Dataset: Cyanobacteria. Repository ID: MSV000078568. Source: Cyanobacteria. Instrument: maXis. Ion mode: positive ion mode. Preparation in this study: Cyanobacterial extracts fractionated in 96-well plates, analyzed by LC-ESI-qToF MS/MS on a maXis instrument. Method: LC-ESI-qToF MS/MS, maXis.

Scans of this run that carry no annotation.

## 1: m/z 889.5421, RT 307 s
MZ | 889.553 | 822.672 | 218.926 | 796.132 | 361.162 | 420.862 | 733.004 | 747.354 | 442.283 | 463.070 | 478.217 | 244.017 | 668.947 | 885.614 | 181.132 | 237.102 | 147.122 | 613.741 | 221.137 | 849.026 | 867.510 | 347.209 | 705.753 | 278.216
RA | 999 | 114 | 106 | 96 | 92 | 92 | 90 | 90 | 86 | 86 | 86 | 84 | 84 | 82 | 78 | 78 | 76 | 76 | 72 | 72 | 72 | 70 | 70 | 50

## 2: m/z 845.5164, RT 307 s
MZ | 845.519 | 459.015 | 503.165 | 303.239 | 372.207 | 348.141 | 291.046 | 618.706 | 841.566 | 289.040 | 429.205 | 823.859 | 836.338 | 367.209 | 529.228 | 236.928 | 348.267 | 790.744 | 451.223 | 833.451 | 688.709 | 752.335 | 807.641 | 177.115 | 372.161 | 466.103 | 595.880 | 639.000
RA | 999 | 81 | 80 | 78 | 75 | 74 | 71 | 69 | 66 | 65 | 65 | 65 | 65 | 63 | 63 | 62 | 62 | 62 | 60 | 59 | 57 | 57 | 57 | 56 | 54 | 54 | 54 | 54

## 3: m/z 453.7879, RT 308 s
MZ | 389.217 | 424.224 | 109.076 | 451.320 | 445.275 | 389.714 | 232.125 | 166.098 | 183.022 | 212.893 | 164.070 | 324.237 | 327.273 | 445.772 | 446.778 | 282.191 | 419.221 | 406.765 | 269.126 | 295.197 | 317.095 | 404.176 | 452.242 | 435.217 | 199.093 | 371.162 | 337.173 | 357.175
RA | 999 | 948 | 612 | 591 | 550 | 540 | 520 | 479 | 479 | 479 | 469 | 469 | 459 | 459 | 459 | 449 | 449 | 428 | 418 | 408 | 398 | 398 | 398 | 387 | 377 | 377 | 367 | 367

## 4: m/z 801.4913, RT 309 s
MZ | 801.493 | 797.532 | 649.320 | 798.689 | 174.090 | 507.088 | 786.638 | 212.121 | 780.557 | 709.178 | 133.980 | 413.261 | 158.960 | 163.108 | 558.204 | 757.043 | 226.951 | 524.349 | 197.153 | 356.802 | 541.913 | 724.654 | 735.814 | 739.966 | 304.071 | 209.125 | 270.977 | 292.151
RA | 999 | 115 | 64 | 44 | 43 | 42 | 42 | 41 | 41 | 40 | 39 | 39 | 38 | 38 | 38 | 38 | 37 | 37 | 36 | 36 | 36 | 36 | 36 | 36 | 35 | 34 | 34 | 34

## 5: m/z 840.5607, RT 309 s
MZ | 840.562 | 185.224 | 303.912 | 133.083 | 292.096 | 318.251 | 775.788 | 483.305 | 626.747 | 594.564 | 770.812 | 226.942 | 452.247 | 641.674 | 153.019 | 233.182 | 315.173 | 329.021 | 134.088 | 601.065 | 673.366 | 177.116 | 234.191 | 277.209 | 278.223 | 426.257 | 833.083 | 364.935
RA | 999 | 215 | 200 | 189 | 186 | 175 | 175 | 171 | 171 | 167 | 167 | 163 | 163 | 163 | 160 | 160 | 160 | 156 | 152 | 152 | 152 | 149 | 145 | 145 | 145 | 145 | 145 | 141

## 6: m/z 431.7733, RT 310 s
MZ | 367.209 | 254.147 | 404.828 | 294.182 | 188.098 | 423.261 | 424.260 | 232.126 | 423.766 | 279.892 | 145.072 | 226.951 | 261.079 | 342.154 | 363.283 | 176.829 | 270.136 | 304.697 | 353.127 | 136.931 | 223.143 | 232.085 | 275.167 | 414.298 | 430.046 | 295.180 | 407.196 | 291.100
RA | 999 | 867 | 852 | 837 | 735 | 735 | 720 | 705 | 705 | 676 | 661 | 647 | 647 | 647 | 647 | 617 | 617 | 617 | 617 | 603 | 603 | 588 | 588 | 588 | 588 | 573 | 573 | 558

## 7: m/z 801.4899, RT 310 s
MZ | 801.497 | 797.534 | 798.541 | 735.489 | 357.984 | 373.194 | 619.805 | 465.321 | 187.076 | 576.288 | 706.831 | 760.343 | 783.507 | 574.994 | 609.777 | 728.973 | 127.025 | 347.216 | 531.102 | 177.115 | 197.116 | 596.779 | 781.539 | 478.974 | 781.486 | 446.151 | 529.222 | 603.454
RA | 999 | 48 | 23 | 18 | 17 | 16 | 16 | 16 | 15 | 15 | 14 | 14 | 14 | 14 | 14 | 14 | 14 | 14 | 14 | 13 | 13 | 13 | 13 | 13 | 13 | 13 | 13 | 13

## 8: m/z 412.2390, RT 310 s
MZ | 412.241 | 371.163 | 155.097 | 335.267 | 263.141 | 310.168 | 113.033 | 168.141 | 151.117 | 295.176 | 323.234 | 332.188 | 315.177 | 170.082 | 337.140 | 363.175 | 199.122 | 409.239 | 367.826 | 181.081 | 257.158 | 267.072 | 375.200 | 396.264 | 177.112 | 331.184 | 407.198 | 93.070
RA | 999 | 146 | 114 | 112 | 102 | 102 | 100 | 100 | 98 | 98 | 98 | 98 | 96 | 94 | 94 | 94 | 92 | 92 | 90 | 87 | 87 | 87 | 87 | 87 | 85 | 83 | 83 | 81

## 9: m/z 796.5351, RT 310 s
MZ | 796.539 | 233.189 | 277.216 | 633.412 | 297.170 | 779.513 | 779.628 | 219.126 | 461.234 | 542.891 | 234.200 | 175.094 | 617.721 | 660.966 | 133.086 | 148.082 | 413.255 | 517.838 | 596.249 | 321.241 | 235.105 | 295.049 | 349.170 | 365.281 | 369.849 | 710.896 | 793.499 | 207.138
RA | 999 | 257 | 254 | 193 | 187 | 187 | 181 | 171 | 168 | 168 | 165 | 162 | 162 | 162 | 152 | 152 | 152 | 152 | 149 | 146 | 140 | 133 | 133 | 133 | 133 | 133 | 133 | 130

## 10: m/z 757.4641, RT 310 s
MZ | 757.470 | 753.516 | 172.058 | 737.499 | 679.453 | 666.545 | 147.080 | 232.142 | 247.086 | 686.126 | 318.954 | 397.164 | 490.684 | 647.860 | 659.396 | 375.215 | 663.819 | 271.147 | 485.746 | 499.181 | 606.945 | 407.170 | 676.318 | 220.927 | 721.111 | 309.913 | 311.109 | 329.921
RA | 999 | 60 | 41 | 40 | 39 | 38 | 37 | 37 | 37 | 37 | 34 | 34 | 34 | 34 | 34 | 33 | 33 | 32 | 31 | 31 | 31 | 31 | 30 | 29 | 29 | 28 | 28 | 28

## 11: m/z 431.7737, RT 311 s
MZ | 367.202 | 431.779 | 423.770 | 188.110 | 240.106 | 348.728 | 378.693 | 413.306 | 195.054 | 365.212 | 155.070 | 251.224 | 203.905 | 355.154 | 367.716 | 269.204 | 326.892 | 388.207 | 424.264 | 185.082 | 261.106 | 263.183 | 415.246 | 183.098 | 341.201 | 351.122 | 414.119 | 259.031
RA | 999 | 751 | 653 | 526 | 443 | 428 | 413 | 413 | 398 | 398 | 383 | 376 | 368 | 368 | 368 | 360 | 360 | 360 | 360 | 353 | 345 | 345 | 345 | 338 | 338 | 323 | 323 | 315

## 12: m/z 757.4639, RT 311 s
MZ | 757.470 | 177.110 | 755.533 | 338.266 | 753.520 | 754.527 | 226.949 | 287.151 | 133.085 | 155.097 | 243.122 | 734.723 | 591.936 | 664.891 | 89.061 | 495.280 | 604.109 | 686.871 | 719.241 | 630.420 | 368.953 | 434.295 | 583.896 | 665.758 | 132.067 | 233.183 | 414.804 | 469.284
RA | 999 | 26 | 26 | 26 | 23 | 22 | 20 | 17 | 16 | 15 | 15 | 14 | 14 | 14 | 14 | 14 | 14 | 14 | 14 | 13 | 13 | 13 | 13 | 13 | 12 | 12 | 12 | 12

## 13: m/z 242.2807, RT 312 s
MZ | 242.282 | 162.972 | 175.076 | 200.095 | 176.929 | 120.081 | 203.028 | 202.923 | 160.994 | 206.243 | 174.032 | 179.107 | 198.118 | 109.096
RA | 999 | 101 | 48 | 44 | 39 | 38 | 38 | 37 | 35 | 34 | 32 | 32 | 31 | 31

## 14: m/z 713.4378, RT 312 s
MZ | 713.442 | 161.131 | 135.088 | 323.256 | 509.192 | 221.131 | 711.336 | 636.843 | 175.089 | 710.492 | 623.840 | 694.429 | 331.202 | 339.182 | 179.096 | 466.322 | 409.140 | 463.254 | 627.265 | 392.201 | 665.804 | 287.147 | 307.154 | 709.500 | 494.116 | 525.019 | 647.794 | 301.173
RA | 999 | 71 | 69 | 66 | 66 | 64 | 64 | 62 | 59 | 57 | 56 | 55 | 54 | 54 | 52 | 52 | 51 | 51 | 51 | 50 | 50 | 48 | 48 | 48 | 47 | 47 | 47 | 46

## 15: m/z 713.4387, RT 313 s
MZ | 713.443 | 315.205 | 653.368 | 158.963 | 235.123 | 554.828 | 479.236 | 194.995 | 247.120 | 251.151 | 441.149 | 494.200 | 110.036 | 417.049 | 441.291 | 395.210 | 465.209 | 498.168 | 530.841 | 441.187 | 569.148 | 245.144 | 371.166 | 709.315 | 710.509 | 711.485 | 461.807 | 579.829
RA | 999 | 27 | 23 | 21 | 20 | 19 | 17 | 17 | 17 | 17 | 17 | 17 | 17 | 17 | 17 | 16 | 16 | 16 | 16 | 15 | 15 | 15 | 15 | 15 | 15 | 15 | 15 | 15

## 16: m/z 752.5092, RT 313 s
MZ | 752.510 | 277.214 | 233.190 | 735.482 | 165.083 | 307.978 | 177.124 | 321.237 | 133.087 | 546.742 | 135.076 | 205.192 | 301.135 | 511.296 | 211.133 | 210.114 | 255.141 | 396.902 | 671.688 | 189.107 | 209.121 | 635.939 | 684.552 | 442.157 | 558.891 | 166.082 | 191.104 | 219.135
RA | 999 | 187 | 143 | 107 | 96 | 83 | 80 | 68 | 66 | 63 | 62 | 62 | 62 | 58 | 57 | 56 | 56 | 55 | 55 | 53 | 53 | 53 | 53 | 52 | 52 | 51 | 51 | 51

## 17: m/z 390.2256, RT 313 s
MZ | 390.228 | 387.719 | 247.124 | 307.095 | 171.106 | 199.116 | 215.997 | 155.065 | 177.115 | 236.040 | 102.118 | 387.218 | 147.080 | 149.023 | 315.138 | 331.173 | 235.123 | 388.214 | 159.111 | 318.962 | 240.276 | 266.923 | 310.207 | 233.077 | 350.067 | 190.154 | 217.113 | 349.174
RA | 999 | 124 | 92 | 90 | 88 | 85 | 85 | 81 | 79 | 76 | 75 | 75 | 73 | 73 | 73 | 73 | 72 | 70 | 69 | 69 | 67 | 66 | 66 | 64 | 64 | 63 | 61 | 61

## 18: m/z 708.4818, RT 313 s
MZ | 708.484 | 233.191 | 147.078 | 665.194 | 692.456 | 369.236 | 277.221 | 691.462 | 121.063 | 134.090 | 234.193 | 199.100 | 565.995 | 164.126 | 279.133 | 149.125 | 191.105 | 319.075 | 343.082 | 559.380 | 278.227 | 304.867 | 337.132 | 659.119 | 355.146 | 371.182 | 220.114 | 441.166
RA | 999 | 211 | 127 | 117 | 113 | 104 | 100 | 96 | 94 | 94 | 94 | 90 | 88 | 86 | 86 | 85 | 85 | 85 | 85 | 85 | 83 | 83 | 83 | 83 | 81 | 81 | 79 | 79

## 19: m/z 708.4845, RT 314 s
MZ | 708.489 | 691.458 | 692.469 | 133.088 | 165.090 | 233.187 | 371.157 | 277.212 | 441.148 | 234.187 | 167.110 | 303.239 | 705.308 | 125.132 | 231.174 | 155.099 | 659.222 | 321.251 | 331.164 | 463.253 | 288.106 | 675.361 | 131.068 | 675.397 | 147.077 | 217.116 | 369.240 | 119.045
RA | 999 | 116 | 70 | 60 | 56 | 51 | 36 | 33 | 33 | 28 | 27 | 26 | 26 | 25 | 24 | 24 | 24 | 24 | 24 | 24 | 23 | 23 | 23 | 23 | 22 | 22 | 22 | 22

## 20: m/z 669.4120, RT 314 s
MZ | 669.416 | 417.716 | 410.898 | 361.173 | 575.228 | 575.782 | 427.096 | 475.379 | 215.088 | 413.225 | 398.168 | 151.073 | 219.114 | 139.068 | 233.053 | 662.788 | 407.845 | 511.229 | 357.152 | 415.964 | 514.154 | 133.084 | 218.070 | 271.124 | 407.178 | 184.099 | 665.620 | 229.107
RA | 999 | 56 | 44 | 43 | 42 | 41 | 37 | 36 | 35 | 35 | 34 | 33 | 33 | 32 | 32 | 32 | 31 | 31 | 31 | 31 | 31 | 30 | 30 | 30 | 30 | 29 | 29 | 28

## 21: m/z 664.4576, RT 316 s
MZ | 664.462 | 233.185 | 647.434 | 216.778 | 121.062 | 277.218 | 133.084 | 147.102 | 147.081 | 247.219 | 165.094 | 163.109 | 281.947 | 579.470 | 611.769 | 450.263 | 178.133 | 579.178 | 211.058 | 214.120 | 129.985 | 121.106 | 469.232 | 607.281 | 234.190 | 343.178 | 490.411 | 191.107
RA | 999 | 185 | 162 | 113 | 112 | 110 | 84 | 62 | 60 | 58 | 57 | 56 | 56 | 56 | 55 | 53 | 52 | 52 | 51 | 51 | 49 | 48 | 48 | 48 | 47 | 45 | 45 | 43

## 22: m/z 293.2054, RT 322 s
MZ | 293.208 | 291.193 | 160.129 | 193.120 | 287.030 | 140.102 | 246.095 | 142.119 | 178.985 | 291.233 | 155.097 | 163.148 | 169.094 | 205.968 | 153.986 | 220.176 | 275.187 | 235.197 | 149.013 | 175.150 | 242.196
RA | 999 | 136 | 129 | 97 | 62 | 61 | 58 | 55 | 55 | 54 | 53 | 53 | 50 | 50 | 49 | 49 | 49 | 47 | 44 | 44 | 43

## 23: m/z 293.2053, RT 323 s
MZ | 293.208 | 291.191 | 273.212 | 149.020 | 291.117 | 160.132 | 134.125 | 281.954 | 161.131 | 214.866 | 235.203 | 229.095 | 214.117 | 112.921 | 291.154 | 134.956 | 247.114 | 137.019 | 275.200 | 167.105
RA | 999 | 145 | 97 | 73 | 60 | 57 | 54 | 51 | 45 | 45 | 45 | 44 | 43 | 41 | 41 | 40 | 40 | 38 | 37 | 35

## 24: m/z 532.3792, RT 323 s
MZ | 532.381 | 515.356 | 516.358 | 403.232 | 277.214 | 233.188 | 177.111 | 278.216 | 121.067 | 517.366 | 279.192 | 89.059 | 133.081 | 261.221 | 209.116 | 155.060 | 221.144 | 277.248 | 207.138 | 249.111 | 147.112 | 245.113 | 365.087 | 180.950 | 289.341 | 303.145 | 450.154 | 91.052
RA | 999 | 562 | 427 | 290 | 272 | 264 | 205 | 183 | 175 | 173 | 151 | 129 | 117 | 117 | 113 | 111 | 111 | 105 | 101 | 101 | 99 | 97 | 97 | 93 | 93 | 93 | 93 | 91

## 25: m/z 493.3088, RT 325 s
MZ | 493.313 | 382.191 | 172.058 | 215.085 | 202.076 | 293.202 | 242.000 | 269.985 | 292.985 | 411.172 | 427.137 | 428.166 | 233.077 | 295.056 | 184.107 | 214.126 | 389.129 | 409.177 | 490.821 | 246.127 | 247.105 | 399.154 | 386.702 | 432.481 | 162.831 | 287.158 | 481.107 | 111.041
RA | 999 | 33 | 31 | 27 | 26 | 26 | 25 | 25 | 24 | 24 | 24 | 24 | 23 | 23 | 23 | 23 | 23 | 23 | 23 | 22 | 22 | 22 | 21 | 21 | 21 | 21 | 21 | 20

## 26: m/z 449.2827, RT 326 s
MZ | 449.286 | 365.133 | 144.043 | 196.229 | 186.086 | 369.145 | 127.035 | 414.509 | 371.154 | 431.182 | 337.161 | 187.090 | 429.304 | 356.104 | 217.104 | 224.071 | 229.138 | 409.153 | 305.249 | 201.076 | 281.072 | 373.152 | 377.188 | 401.192 | 147.076 | 200.087 | 338.157
RA | 999 | 67 | 58 | 55 | 52 | 52 | 51 | 51 | 49 | 47 | 46 | 44 | 44 | 43 | 42 | 42 | 42 | 42 | 39 | 38 | 38 | 38 | 38 | 38 | 37 | 37 | 34

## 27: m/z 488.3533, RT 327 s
MZ | 471.329 | 488.357 | 472.330 | 359.204 | 133.087 | 233.187 | 165.088 | 234.190 | 365.142 | 277.212 | 177.109 | 473.331 | 321.232 | 185.088 | 463.151 | 429.159 | 149.093 | 221.134 | 306.851 | 169.994 | 252.095 | 291.158 | 364.224 | 116.995 | 217.077 | 360.201 | 192.102 | 234.873
RA | 999 | 740 | 376 | 367 | 320 | 229 | 204 | 172 | 164 | 143 | 121 | 114 | 108 | 98 | 94 | 90 | 89 | 87 | 87 | 85 | 81 | 80 | 80 | 78 | 78 | 78 | 76 | 76

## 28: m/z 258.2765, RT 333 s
MZ | 258.278 | 155.147 | 217.195 | 211.212 | 220.056 | 125.096 | 171.174 | 219.095 | 178.945 | 161.136 | 219.134 | 212.208 | 121.064 | 145.062 | 256.144 | 185.116 | 239.194 | 256.264 | 179.962 | 240.267 | 179.982 | 240.205
RA | 999 | 60 | 57 | 54 | 52 | 49 | 49 | 47 | 46 | 44 | 44 | 43 | 42 | 42 | 42 | 41 | 40 | 40 | 38 | 38 | 37 | 37

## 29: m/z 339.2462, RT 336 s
MZ | 339.249 | 337.233 | 294.975 | 279.270 | 185.124 | 266.146 | 189.041 | 295.187 | 235.105 | 225.154 | 257.203 | 303.239 | 306.217 | 105.069 | 157.100 | 181.162 | 259.307 | 173.130 | 277.049 | 256.071 | 213.012 | 218.123 | 319.133 | 320.221 | 113.093 | 285.161 | 291.233 | 327.266
RA | 999 | 172 | 48 | 47 | 46 | 46 | 43 | 42 | 40 | 39 | 39 | 39 | 38 | 37 | 37 | 37 | 37 | 36 | 36 | 35 | 35 | 35 | 35 | 35 | 34 | 34 | 34 | 34

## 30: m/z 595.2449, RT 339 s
MZ | 595.249 | 339.247 | 278.208 | 310.183 | 235.105 | 429.238 | 526.307 | 188.109 | 390.170 | 493.824 | 133.083 | 411.665 | 237.130 | 501.742 | 199.122 | 220.129 | 593.696 | 379.406 | 514.244 | 511.297 | 519.997 | 527.357 | 553.554 | 448.302 | 561.393 | 369.244 | 133.968 | 270.974
RA | 999 | 209 | 85 | 85 | 84 | 77 | 77 | 72 | 70 | 70 | 69 | 69 | 67 | 67 | 66 | 66 | 66 | 65 | 63 | 61 | 61 | 61 | 61 | 60 | 60 | 59 | 57 | 57

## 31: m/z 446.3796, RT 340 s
MZ | 446.384 | 361.165 | 444.210 | 284.003 | 345.161 | 313.092 | 354.175 | 431.302 | 407.018 | 191.113 | 342.651 | 143.084 | 405.201 | 156.992 | 360.047 | 380.306 | 426.068 | 379.879 | 399.702 | 177.120 | 278.176 | 377.196 | 444.321 | 289.144 | 317.992 | 195.048 | 313.025 | 325.094
RA | 999 | 134 | 90 | 88 | 85 | 84 | 78 | 75 | 73 | 71 | 70 | 68 | 68 | 67 | 67 | 65 | 64 | 63 | 63 | 61 | 61 | 61 | 61 | 60 | 60 | 57 | 57 | 57

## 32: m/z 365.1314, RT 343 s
MZ | 365.136 | 286.305 | 226.952 | 149.133 | 322.680 | 281.870 | 299.204 | 253.199 | 341.138 | 206.054 | 223.119 | 317.687 | 345.194 | 287.313 | 296.933 | 347.253 | 233.022 | 262.077 | 301.163 | 230.048 | 297.914 | 323.238 | 339.193 | 348.278 | 363.155 | 327.191 | 363.218 | 316.232
RA | 999 | 116 | 99 | 77 | 73 | 69 | 68 | 65 | 62 | 61 | 61 | 57 | 55 | 54 | 52 | 52 | 51 | 51 | 51 | 50 | 50 | 50 | 50 | 50 | 48 | 41 | 37 | 36

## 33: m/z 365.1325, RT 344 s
MZ | 365.135 | 327.196 | 363.215 | 363.153 | 363.252 | 287.347 | 147.117 | 213.939 | 233.056 | 339.692 | 151.112 | 221.051 | 217.048 | 321.184 | 149.018 | 323.202 | 255.113 | 265.141 | 279.053 | 205.155 | 263.161 | 274.177 | 347.224 | 349.166 | 287.320 | 326.769 | 226.951 | 286.305
RA | 999 | 100 | 94 | 93 | 70 | 67 | 65 | 62 | 61 | 61 | 57 | 54 | 53 | 53 | 51 | 51 | 50 | 48 | 48 | 47 | 47 | 46 | 46 | 46 | 45 | 45 | 36 | 35

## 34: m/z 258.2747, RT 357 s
MZ | 258.278 | 256.298 | 219.096 | 198.914 | 256.261 | 189.167 | 197.938 | 196.957 | 197.096 | 237.102 | 239.148 | 256.080 | 153.165 | 216.978 | 236.080 | 191.980 | 109.098 | 133.094 | 187.062 | 243.160 | 215.964 | 240.266
RA | 999 | 659 | 78 | 67 | 67 | 65 | 64 | 63 | 61 | 59 | 59 | 57 | 56 | 56 | 56 | 54 | 53 | 52 | 52 | 52 | 48 | 39

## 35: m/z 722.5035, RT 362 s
MZ | 722.504 | 210.165 | 674.743 | 141.025 | 155.097 | 283.127 | 684.384 | 431.358 | 435.303 | 214.113 | 148.084 | 614.232 | 453.198 | 719.496 | 183.114 | 309.071 | 427.189 | 539.255 | 272.012 | 343.215 | 541.180 | 147.078 | 427.843 | 397.313 | 582.092 | 158.962 | 291.244 | 319.197
RA | 999 | 547 | 547 | 519 | 509 | 500 | 490 | 480 | 480 | 461 | 442 | 442 | 423 | 423 | 413 | 413 | 403 | 403 | 394 | 394 | 394 | 375 | 365 | 355 | 355 | 346 | 346 | 346

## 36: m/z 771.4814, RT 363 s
MZ | 771.483 | 768.530 | 147.994 | 541.259 | 176.160 | 261.165 | 723.431 | 168.102 | 293.206 | 607.395 | 211.147 | 275.163 | 521.172 | 591.417 | 767.547 | 299.190 | 126.100 | 221.140 | 410.118 | 371.166 | 375.257 | 686.401 | 479.235 | 529.268 | 715.407 | 150.101 | 227.057 | 159.103
RA | 999 | 59 | 38 | 37 | 36 | 35 | 35 | 34 | 34 | 34 | 33 | 31 | 31 | 31 | 31 | 31 | 30 | 30 | 30 | 29 | 29 | 29 | 29 | 29 | 29 | 28 | 27 | 27

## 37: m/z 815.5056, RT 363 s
MZ | 815.509 | 428.173 | 205.041 | 257.064 | 398.672 | 479.213 | 547.207 | 341.178 | 501.148 | 504.383 | 311.168 | 404.203 | 554.944 | 813.560 | 104.064 | 550.891 | 772.712 | 648.284 | 811.592 | 313.165 | 317.143 | 716.408 | 812.550 | 392.200 | 509.231 | 646.765 | 709.287 | 220.930
RA | 999 | 33 | 32 | 31 | 31 | 31 | 30 | 30 | 30 | 30 | 28 | 28 | 27 | 27 | 27 | 27 | 27 | 26 | 26 | 25 | 25 | 25 | 25 | 25 | 25 | 25 | 25 | 24

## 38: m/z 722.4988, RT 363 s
MZ | 722.499 | 720.482 | 190.082 | 389.886 | 576.239 | 133.082 | 218.081 | 690.662 | 568.274 | 599.396 | 296.154 | 334.855 | 396.279 | 719.423 | 301.131 | 407.173 | 535.763 | 545.323 | 194.087 | 107.962 | 335.259 | 442.257 | 457.220 | 704.318 | 135.115 | 231.103 | 265.977 | 357.256
RA | 999 | 896 | 735 | 678 | 632 | 620 | 586 | 586 | 517 | 517 | 482 | 482 | 482 | 482 | 471 | 459 | 448 | 448 | 425 | 413 | 413 | 413 | 413 | 413 | 402 | 402 | 402 | 402

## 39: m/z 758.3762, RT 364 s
MZ | 758.379 | 726.791 | 661.839 | 330.079 | 173.074 | 272.955 | 523.300 | 347.932 | 293.062 | 331.042 | 206.125 | 565.019 | 560.872 | 669.975 | 120.985 | 372.275 | 545.327 | 222.913 | 485.297 | 673.793 | 351.158 | 355.014 | 649.968 | 672.316 | 292.221 | 516.194 | 639.416 | 677.015
RA | 999 | 103 | 98 | 94 | 92 | 89 | 89 | 87 | 84 | 81 | 79 | 79 | 76 | 76 | 72 | 72 | 72 | 71 | 71 | 69 | 67 | 67 | 67 | 67 | 66 | 66 | 66 | 66

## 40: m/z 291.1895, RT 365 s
MZ | 291.191 | 160.133 | 289.208 | 201.107 | 193.968 | 219.091 | 277.211 | 179.075 | 100.999 | 260.112 | 211.139 | 140.105 | 235.010 | 215.909 | 158.123
RA | 999 | 235 | 108 | 94 | 74 | 74 | 73 | 70 | 65 | 64 | 62 | 59 | 59 | 56 | 55

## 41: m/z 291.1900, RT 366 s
MZ | 291.191 | 160.132 | 289.135 | 289.203 | 158.124 | 147.109 | 214.122 | 229.131 | 217.197 | 133.060 | 273.219 | 235.199 | 251.087 | 215.152 | 233.898 | 288.920 | 169.097 | 289.326
RA | 999 | 118 | 104 | 104 | 73 | 66 | 66 | 63 | 62 | 60 | 60 | 55 | 55 | 54 | 49 | 49 | 48 | 48

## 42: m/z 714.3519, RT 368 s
MZ | 714.355 | 535.274 | 327.060 | 557.625 | 455.243 | 711.505 | 712.438 | 372.144 | 554.719 | 690.914 | 280.136 | 366.190 | 710.788 | 405.164 | 295.155 | 370.208 | 382.969 | 495.293 | 362.929 | 710.417 | 292.188 | 374.856 | 411.119 | 436.167 | 576.392 | 158.963 | 275.883 | 708.572
RA | 999 | 28 | 25 | 24 | 23 | 22 | 22 | 22 | 22 | 22 | 21 | 21 | 21 | 20 | 20 | 20 | 20 | 20 | 19 | 19 | 18 | 18 | 18 | 18 | 18 | 18 | 18 | 18

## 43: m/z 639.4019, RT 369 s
MZ | 639.407 | 553.302 | 554.281 | 637.457 | 636.457 | 171.072 | 637.546 | 635.459 | 347.161 | 599.266 | 325.931 | 273.179 | 529.736 | 637.275 | 199.090 | 315.184 | 191.055 | 208.898 | 253.133 | 328.105 | 355.033 | 631.820 | 146.090 | 176.107 | 360.976 | 433.056 | 247.202 | 363.294
RA | 999 | 41 | 29 | 26 | 25 | 22 | 22 | 20 | 20 | 20 | 19 | 19 | 19 | 19 | 18 | 18 | 18 | 18 | 18 | 18 | 18 | 18 | 17 | 17 | 17 | 17 | 17 | 17

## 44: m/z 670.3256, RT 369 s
MZ | 670.330 | 254.137 | 309.167 | 191.107 | 230.934 | 233.068 | 541.825 | 273.170 | 603.102 | 257.087 | 667.274 | 292.991 | 556.799 | 517.358 | 430.108 | 442.301 | 321.151 | 367.075 | 629.755 | 291.202 | 311.119 | 197.975 | 258.273 | 327.910 | 332.166 | 393.317 | 449.145 | 280.138
RA | 999 | 34 | 32 | 29 | 29 | 28 | 28 | 27 | 27 | 26 | 26 | 25 | 25 | 24 | 23 | 23 | 23 | 23 | 23 | 22 | 22 | 22 | 22 | 22 | 22 | 22 | 22 | 21

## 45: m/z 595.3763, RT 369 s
MZ | 595.380 | 309.199 | 309.237 | 329.144 | 311.252 | 294.937 | 147.117 | 200.101 | 523.848 | 574.679 | 174.153 | 313.134 | 557.283 | 491.266 | 415.266 | 509.262 | 537.298 | 549.254 | 310.210 | 561.317 | 199.091 | 231.073 | 313.197 | 366.137 | 488.205 | 554.992 | 183.066 | 274.154
RA | 999 | 80 | 77 | 68 | 62 | 59 | 56 | 56 | 56 | 56 | 55 | 55 | 55 | 53 | 52 | 52 | 51 | 50 | 47 | 47 | 44 | 44 | 44 | 43 | 43 | 43 | 42 | 42

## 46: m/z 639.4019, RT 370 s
MZ | 639.406 | 553.297 | 360.190 | 569.342 | 463.262 | 571.320 | 606.611 | 637.309 | 244.119 | 391.208 | 324.058 | 429.484 | 573.377 | 184.109 | 478.012 | 363.203 | 443.259 | 346.142 | 479.309 | 567.316 | 637.797 | 127.036 | 177.109 | 477.220 | 541.292 | 590.256 | 609.359 | 287.134
RA | 999 | 51 | 22 | 21 | 19 | 19 | 19 | 18 | 17 | 17 | 17 | 17 | 17 | 16 | 16 | 16 | 16 | 16 | 16 | 16 | 16 | 15 | 15 | 15 | 15 | 15 | 15 | 15

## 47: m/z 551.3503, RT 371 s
MZ | 551.355 | 193.082 | 285.063 | 288.914 | 151.073 | 437.141 | 259.114 | 175.031 | 214.111 | 255.316 | 383.199 | 215.085 | 271.150 | 269.981 | 339.248 | 375.188 | 509.192 | 247.894 | 339.046 | 399.078 | 298.925 | 466.248 | 549.030 | 199.130 | 292.188 | 465.239 | 491.156
RA | 999 | 91 | 89 | 87 | 84 | 84 | 80 | 79 | 79 | 77 | 75 | 73 | 73 | 72 | 72 | 72 | 72 | 68 | 68 | 68 | 66 | 66 | 66 | 65 | 63 | 63 | 51

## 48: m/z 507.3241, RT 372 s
MZ | 507.327 | 301.135 | 491.165 | 255.144 | 408.862 | 337.073 | 171.064 | 505.282 | 352.181 | 360.246 | 243.122 | 261.111 | 349.199 | 239.092 | 367.780 | 382.175 | 438.310 | 205.152 | 191.980 | 491.204 | 500.818 | 505.319 | 307.918 | 423.921 | 235.053 | 335.188 | 360.216 | 304.901
RA | 999 | 132 | 117 | 99 | 99 | 90 | 81 | 81 | 78 | 77 | 75 | 75 | 75 | 73 | 73 | 73 | 72 | 70 | 68 | 68 | 68 | 68 | 67 | 67 | 65 | 65 | 65 | 64

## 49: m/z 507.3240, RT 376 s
MZ | 507.327 | 421.215 | 381.184 | 215.100 | 155.075 | 404.216 | 194.102 | 293.208 | 199.091 | 333.177 | 243.120 | 187.087 | 172.120 | 245.209 | 272.167 | 371.166 | 371.201 | 149.132 | 184.101 | 184.120 | 167.066 | 205.118 | 504.787 | 151.076 | 404.800 | 200.101 | 259.108 | 297.231
RA | 999 | 103 | 72 | 41 | 34 | 33 | 30 | 30 | 30 | 30 | 29 | 28 | 28 | 27 | 27 | 27 | 27 | 27 | 27 | 27 | 26 | 26 | 26 | 25 | 25 | 24 | 24 | 24

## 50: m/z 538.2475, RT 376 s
MZ | 538.252 | 199.094 | 498.492 | 194.129 | 496.801 | 196.985 | 335.198 | 360.848 | 489.252 | 226.955 | 417.236 | 289.039 | 309.188 | 407.134 | 438.870 | 264.095 | 400.941 | 489.486 | 193.046 | 361.820 | 434.200 | 468.120 | 440.865 | 535.340 | 497.364 | 521.320 | 173.077 | 536.307
RA | 999 | 92 | 57 | 56 | 55 | 53 | 51 | 49 | 49 | 48 | 47 | 45 | 44 | 43 | 43 | 42 | 40 | 40 | 39 | 39 | 39 | 39 | 37 | 37 | 36 | 35 | 34 | 34

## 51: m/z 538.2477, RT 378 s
MZ | 538.250 | 284.123 | 224.065 | 392.237 | 536.275 | 173.080 | 324.717 | 114.124 | 369.137 | 475.157 | 530.869 | 419.654 | 159.003 | 263.927 | 371.159 | 441.241 | 435.478 | 328.119 | 47.005 | 275.197 | 292.889 | 335.194
RA | 999 | 59 | 52 | 52 | 52 | 50 | 50 | 49 | 48 | 48 | 48 | 47 | 46 | 46 | 46 | 45 | 43 | 41 | 38 | 38 | 38 | 33
